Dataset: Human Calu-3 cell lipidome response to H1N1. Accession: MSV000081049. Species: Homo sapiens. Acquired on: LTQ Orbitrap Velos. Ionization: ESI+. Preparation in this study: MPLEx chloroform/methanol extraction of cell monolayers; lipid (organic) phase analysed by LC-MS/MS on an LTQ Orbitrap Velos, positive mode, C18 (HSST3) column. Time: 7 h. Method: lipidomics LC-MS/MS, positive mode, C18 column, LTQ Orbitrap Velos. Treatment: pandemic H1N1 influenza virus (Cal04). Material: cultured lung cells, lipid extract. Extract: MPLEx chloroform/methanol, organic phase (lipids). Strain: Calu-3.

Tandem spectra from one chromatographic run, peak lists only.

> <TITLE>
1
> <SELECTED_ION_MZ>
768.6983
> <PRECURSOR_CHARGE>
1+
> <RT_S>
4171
#m/z,INTENSITY
184.050,66
467.517,113
495.467,999
509.591,55
523.529,998
551.553,488
709.659,604
750.710,58

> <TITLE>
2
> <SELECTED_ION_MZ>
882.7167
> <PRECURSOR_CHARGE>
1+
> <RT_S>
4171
#m/z,INTENSITY
184.051,999
185.178,110
407.430,44
446.494,71
504.587,71
537.625,120
589.738,45
594.882,48
599.518,71
600.308,98
699.605,92
784.706,40
822.642,221
823.811,232
826.790,203
839.211,66
852.205,61
864.180,53
865.155,284
865.983,109

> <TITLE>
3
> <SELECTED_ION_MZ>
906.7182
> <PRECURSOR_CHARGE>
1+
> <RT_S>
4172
#m/z,INTENSITY
184.008,999
283.303,241
567.614,60
577.581,44
605.432,44
620.659,43
623.645,284
624.553,100
625.669,41
626.699,131
652.827,59
723.837,112
845.957,69
846.783,375
847.748,420
888.179,145
888.910,130
889.722,76

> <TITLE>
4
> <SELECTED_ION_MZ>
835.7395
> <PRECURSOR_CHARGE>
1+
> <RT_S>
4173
#m/z,INTENSITY
184.139,91
421.092,62
523.655,77
524.608,91
528.506,70
537.572,73
538.666,62
553.475,71
557.472,73
563.436,87
564.539,71
569.737,123
574.469,72
577.620,100
581.557,108
583.563,161
585.740,78
595.724,146
609.546,102
651.746,237
716.545,58
776.992,73
777.722,999
793.744,104
818.165,60
818.858,334
819.731,309
827.226,67

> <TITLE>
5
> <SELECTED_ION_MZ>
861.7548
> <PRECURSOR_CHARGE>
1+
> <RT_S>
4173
#m/z,INTENSITY
95.084,52
127.128,48
184.071,999
185.075,146
186.074,109
207.964,40
216.890,45
261.217,48
335.225,41
367.867,45
398.173,44
398.366,40
511.498,56
557.770,44
563.503,41
577.502,58
589.547,45
625.085,47

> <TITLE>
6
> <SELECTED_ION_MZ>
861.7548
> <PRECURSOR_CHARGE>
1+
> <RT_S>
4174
#m/z,INTENSITY
355.104,253
364.243,262
422.381,277
498.497,132
509.465,532
533.951,586
549.561,317
565.741,258
572.647,297
575.705,429
578.111,383
590.571,276
591.548,264
605.636,999
627.708,322
633.579,571
648.876,334
673.688,114
678.300,91
738.004,380
775.660,218
776.989,300
802.927,232
804.716,111
818.822,214
832.925,507
840.130,224
841.973,392

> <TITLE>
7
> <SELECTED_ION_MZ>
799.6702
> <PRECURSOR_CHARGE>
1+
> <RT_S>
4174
#m/z,INTENSITY
183.975,48
495.547,97
515.457,94
517.473,766
521.588,114
523.534,62
543.477,999
545.495,442
549.537,127
571.525,955
573.495,51
577.593,112
599.538,842
627.578,97
740.589,117

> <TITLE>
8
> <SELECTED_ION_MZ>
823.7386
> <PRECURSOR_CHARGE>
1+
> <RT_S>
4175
#m/z,INTENSITY
95.084,96
109.100,69
121.099,51
184.071,999
185.074,119
522.451,115
523.455,212
524.459,155
549.475,66
550.479,124
551.486,144
552.489,119
577.503,82
578.505,106
605.529,53
606.533,51

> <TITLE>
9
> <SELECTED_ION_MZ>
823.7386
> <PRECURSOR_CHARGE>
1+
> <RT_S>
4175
#m/z,INTENSITY
183.974,209
495.449,67
521.541,112
522.471,613
523.488,999
524.485,881
525.417,201
526.488,132
547.860,40
548.629,88
549.513,531
550.518,632
551.528,731
552.512,650
576.551,254
577.546,534
578.568,544
579.625,90
580.590,44
604.678,104
605.603,300
606.554,300
633.679,42
764.625,320
788.756,66
805.926,84
806.759,734

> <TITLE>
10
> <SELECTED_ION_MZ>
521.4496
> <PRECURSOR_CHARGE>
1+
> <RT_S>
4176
#m/z,INTENSITY
93.069,197
95.084,999
97.100,340
107.084,164
109.100,607
111.079,47
111.115,120
121.100,412
123.115,228
135.115,317
137.131,91
149.131,136
163.146,45
183.172,50

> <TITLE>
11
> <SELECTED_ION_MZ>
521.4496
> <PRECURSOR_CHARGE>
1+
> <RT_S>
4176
#m/z,INTENSITY
109.090,135
111.087,43
121.115,193
123.058,154
135.052,219
137.138,70
149.109,165
151.177,77
163.166,67
165.114,88
177.216,44
183.155,502
193.233,50
209.206,63
211.183,371
219.165,248
237.208,454
247.303,182
265.225,999
285.207,537
293.294,120
313.285,133
321.297,213
465.503,76

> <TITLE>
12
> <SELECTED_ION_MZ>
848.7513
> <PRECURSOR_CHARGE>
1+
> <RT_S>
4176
#m/z,INTENSITY
95.084,348
96.088,96
97.100,187
109.100,266
110.103,78
111.115,89
121.100,198
123.115,159
135.115,227
136.118,83
149.130,121
184.071,999
185.074,101
237.218,137
238.221,100
265.249,144
266.252,112
547.463,174
548.468,579
549.472,769
550.482,237
551.486,246
575.493,304
576.498,634
577.502,772
602.513,138
603.518,235
605.532,71

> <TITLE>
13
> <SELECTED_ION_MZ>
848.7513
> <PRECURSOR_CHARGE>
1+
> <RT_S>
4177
#m/z,INTENSITY
184.115,43
521.673,44
523.549,55
536.664,45
538.637,75
545.609,96
547.615,171
548.609,577
549.513,780
550.599,243
551.504,329
565.574,64
574.258,100
575.593,345
576.531,767
577.532,999
578.396,72
579.530,50
593.562,86
602.600,154
603.642,377
604.750,94
605.648,79
621.509,84
649.534,64
789.764,81
813.729,72
831.786,999

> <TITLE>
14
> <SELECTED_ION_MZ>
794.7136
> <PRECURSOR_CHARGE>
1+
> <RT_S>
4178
#m/z,INTENSITY
184.095,46
467.518,65
493.460,79
495.415,999
521.521,837
523.458,714
549.486,658
551.539,103
577.543,592
605.623,82
735.707,46
777.703,222

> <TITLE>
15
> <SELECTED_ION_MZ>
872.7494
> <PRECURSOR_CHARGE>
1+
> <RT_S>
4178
#m/z,INTENSITY
184.078,999
462.287,108
463.262,48
492.456,108
494.536,47
532.534,62
551.696,54
565.641,87
573.581,305
575.576,80
599.552,57
601.648,253
603.639,49
616.543,90
758.490,64
785.491,89
813.549,156
816.336,57
833.473,45
837.807,116
854.283,121
855.582,300
859.385,81

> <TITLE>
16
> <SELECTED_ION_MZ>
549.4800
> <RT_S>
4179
#m/z,INTENSITY
93.069,15
95.084,154
97.100,80
107.084,17
109.100,121
111.079,11
111.115,47
121.100,68
123.115,80
125.131,11
135.115,75
137.131,51
139.110,12
149.130,41
151.146,20
153.125,9
163.146,15
165.161,11
177.161,8
193.192,8
211.203,61
219.208,25
237.218,64
239.234,42
247.239,27
265.249,60
313.270,10
549.480,999

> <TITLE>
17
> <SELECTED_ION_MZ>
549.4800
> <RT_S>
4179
#m/z,INTENSITY
121.129,117
123.103,117
135.043,235
137.142,120
149.117,127
151.144,77
163.116,57
165.171,44
211.125,539
219.158,166
221.211,71
237.185,748
238.302,53
239.199,570
247.163,272
263.266,61
265.214,999
283.272,40
285.216,169
293.248,243
295.280,62
311.232,63
313.285,960
321.277,203
475.483,272
493.570,106

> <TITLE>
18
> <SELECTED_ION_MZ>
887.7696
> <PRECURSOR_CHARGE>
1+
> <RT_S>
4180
#m/z,INTENSITY
327.394,196
531.391,207
534.565,200
551.393,328
563.736,239
570.621,201
572.409,278
585.473,175
607.480,505
609.562,512
611.705,509
620.432,466
621.606,999
631.681,772
632.722,170
633.648,994
637.462,199
645.013,346
661.859,211
698.986,319
705.960,167
749.825,296
829.193,354
854.746,297
867.140,361
869.258,322
872.040,350
880.000,327

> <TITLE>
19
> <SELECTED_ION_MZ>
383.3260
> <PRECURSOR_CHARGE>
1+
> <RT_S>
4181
#m/z,INTENSITY
157.058,70
173.143,81
199.154,79
211.134,146
239.050,76
247.263,183
253.085,49
259.269,40
271.123,53
272.037,72
281.142,83
301.229,40
323.114,147
327.058,468
328.008,49
338.256,43
341.284,43
347.287,89
355.294,70
365.347,999
366.345,107
374.849,58

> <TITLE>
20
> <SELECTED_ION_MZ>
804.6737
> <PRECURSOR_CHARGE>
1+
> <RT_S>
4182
#m/z,INTENSITY
184.086,999
308.158,121
313.298,55
474.549,291
475.374,117
492.449,136
512.402,54
519.751,58
521.470,200
522.594,399
523.502,145
524.384,93
548.465,619
549.441,103
550.496,208
552.545,166
568.442,107
575.652,527
576.694,868
585.554,98
603.729,169
604.506,144
621.746,57
678.656,114
786.716,502
787.377,104

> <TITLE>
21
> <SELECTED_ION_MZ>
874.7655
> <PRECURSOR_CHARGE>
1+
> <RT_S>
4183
#m/z,INTENSITY
95.084,125
97.100,55
109.100,77
121.100,74
123.115,57
135.115,79
149.130,43
184.071,999
185.074,177
186.075,60
237.218,47
265.250,45
573.480,56
574.483,189
575.489,299
576.499,191
577.503,228
601.510,75
602.514,169
603.518,239

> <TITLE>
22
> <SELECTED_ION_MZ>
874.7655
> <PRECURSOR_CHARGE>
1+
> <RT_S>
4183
#m/z,INTENSITY
183.999,44
573.614,131
574.577,425
575.548,600
576.586,310
577.580,359
601.606,157
602.583,382
603.578,457
839.809,116
857.757,999
874.770,43

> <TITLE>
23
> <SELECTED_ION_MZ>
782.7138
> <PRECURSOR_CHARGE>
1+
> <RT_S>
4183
#m/z,INTENSITY
95.084,99
109.100,64
123.115,42
146.980,250
184.071,999
207.964,41
509.450,252
523.465,173
537.479,177
577.506,112
599.489,177

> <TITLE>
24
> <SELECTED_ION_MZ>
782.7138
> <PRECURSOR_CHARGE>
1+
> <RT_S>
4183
#m/z,INTENSITY
183.986,75
481.340,47
495.606,257
509.459,999
523.510,886
537.601,659
551.612,63
565.528,113
599.682,99
614.815,40
723.017,124
723.669,541
724.589,111
764.932,185
765.716,117
782.710,603

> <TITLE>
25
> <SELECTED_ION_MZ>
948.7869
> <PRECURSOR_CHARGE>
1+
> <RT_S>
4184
#m/z,INTENSITY
599.521,88
601.564,283
603.540,51
627.646,61
649.533,294
651.571,260
653.590,41
913.844,62
931.789,999

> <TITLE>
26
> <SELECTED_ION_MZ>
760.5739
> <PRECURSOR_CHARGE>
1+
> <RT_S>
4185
#m/z,INTENSITY
184.052,331
298.332,221
333.409,100
367.168,166
379.309,219
431.513,241
449.447,108
468.178,132
482.079,82
507.175,209
517.558,441
518.534,167
568.196,166
592.948,332
614.751,455
636.642,120
665.623,205
678.091,264
701.352,367
701.993,77
724.161,275
741.404,88
742.155,109
743.264,999

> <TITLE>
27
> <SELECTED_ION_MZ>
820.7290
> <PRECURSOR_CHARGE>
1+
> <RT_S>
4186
#m/z,INTENSITY
95.084,296
97.100,138
109.100,275
111.115,49
121.100,128
123.115,207
135.115,103
137.130,82
149.130,57
184.070,238
211.202,137
219.207,63
237.218,77
239.233,120
245.222,52
263.233,93
265.249,55
285.239,63
313.268,119
519.430,57
521.449,370
523.465,828
547.464,999
549.480,585
551.492,72
575.495,945
577.508,122
603.523,122

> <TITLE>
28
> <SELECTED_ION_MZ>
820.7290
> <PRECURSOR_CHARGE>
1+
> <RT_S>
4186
#m/z,INTENSITY
495.494,41
519.516,43
521.446,386
523.480,999
547.504,744
549.499,630
551.549,75
575.523,699
577.622,109
603.536,120
803.777,174

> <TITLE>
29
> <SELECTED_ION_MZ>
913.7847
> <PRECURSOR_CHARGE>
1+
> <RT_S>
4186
#m/z,INTENSITY
95.084,55
184.071,999
185.074,84
913.777,332

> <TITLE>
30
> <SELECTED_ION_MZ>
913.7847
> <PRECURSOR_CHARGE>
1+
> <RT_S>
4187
#m/z,INTENSITY
250.106,186
494.500,137
504.402,246
585.610,345
587.712,130
602.535,121
605.819,131
615.779,259
623.443,123
633.681,999
636.599,143
645.842,172
657.460,781
659.114,129
663.741,153
685.773,226
700.686,214
731.471,248
854.928,305
867.240,221
869.646,146
871.861,149
875.779,137
878.694,146
885.796,193
895.268,832
896.077,780
904.186,214
